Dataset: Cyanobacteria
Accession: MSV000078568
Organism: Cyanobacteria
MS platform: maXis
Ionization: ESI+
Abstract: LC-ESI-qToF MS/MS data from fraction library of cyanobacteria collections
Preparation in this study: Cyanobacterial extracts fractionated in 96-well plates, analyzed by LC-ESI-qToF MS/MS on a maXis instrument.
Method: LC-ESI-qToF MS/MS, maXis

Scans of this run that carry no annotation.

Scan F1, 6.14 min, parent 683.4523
strong (>30%): 86.059 202.112 226.134 277.099 295.229 301.148 420.231 479.877 514.259 532.346 649.632 652.298 681.530 681.920

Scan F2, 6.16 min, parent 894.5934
strong (>30%): 150.971 167.063 245.939 285.241 302.118 443.162 449.144 511.257 565.196 574.174 715.065 763.290 845.533 892.611

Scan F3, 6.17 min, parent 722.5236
strong (>30%): 158.968 184.077 221.134 247.203 258.096 271.089 319.886 419.183 426.262 435.213 442.291 523.120 680.211 719.382

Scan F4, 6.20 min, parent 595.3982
strong (>30%): 107.087 215.047 220.929 264.310 271.197 292.190 308.256 317.115 317.169 318.120 319.125 330.922 553.149 592.434

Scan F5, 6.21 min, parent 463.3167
strong (>30%): 95.046 111.040 171.058 199.092 215.084 291.120 337.162 391.210
medium (5-30%): 142.060 246.058 311.387 321.365 322.161 359.223

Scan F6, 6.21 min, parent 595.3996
strong (>30%): 111.040 115.076 128.044 170.096 245.905 301.141 311.116 317.113 319.200 319.225 417.334 442.023 455.778 590.764

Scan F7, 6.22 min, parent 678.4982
strong (>30%): 123.086 219.076 230.116 245.874 285.235 301.137 362.732 380.242 419.175 571.849 579.389 584.348 662.473 674.922

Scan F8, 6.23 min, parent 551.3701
strong (>30%): 155.001 171.084 199.096 259.896 271.087 280.842 287.141 364.246 451.213 453.223 465.183 528.501 537.483 549.387

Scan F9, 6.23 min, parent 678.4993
strong (>30%): 123.080 162.021 171.061 223.169 247.208 289.157 380.354 502.695 550.237 552.901 612.294 619.193 670.849 676.386

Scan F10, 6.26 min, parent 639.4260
strong (>30%): 124.935 224.145 245.116 349.066 409.240 431.112 470.200 507.292 523.238 549.271 561.753 565.242 623.290 636.461

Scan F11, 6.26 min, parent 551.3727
strong (>30%): 199.089 216.922 249.070 259.130 300.188 332.887 431.943 435.287 465.251 466.242 469.958 483.257 488.825 548.054

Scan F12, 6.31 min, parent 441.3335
strong (>30%): 315.179
medium (5-30%): 119.090 121.064 165.089 167.104 177.114 182.058 209.118 211.062 215.068 247.212 271.170 291.232 316.188
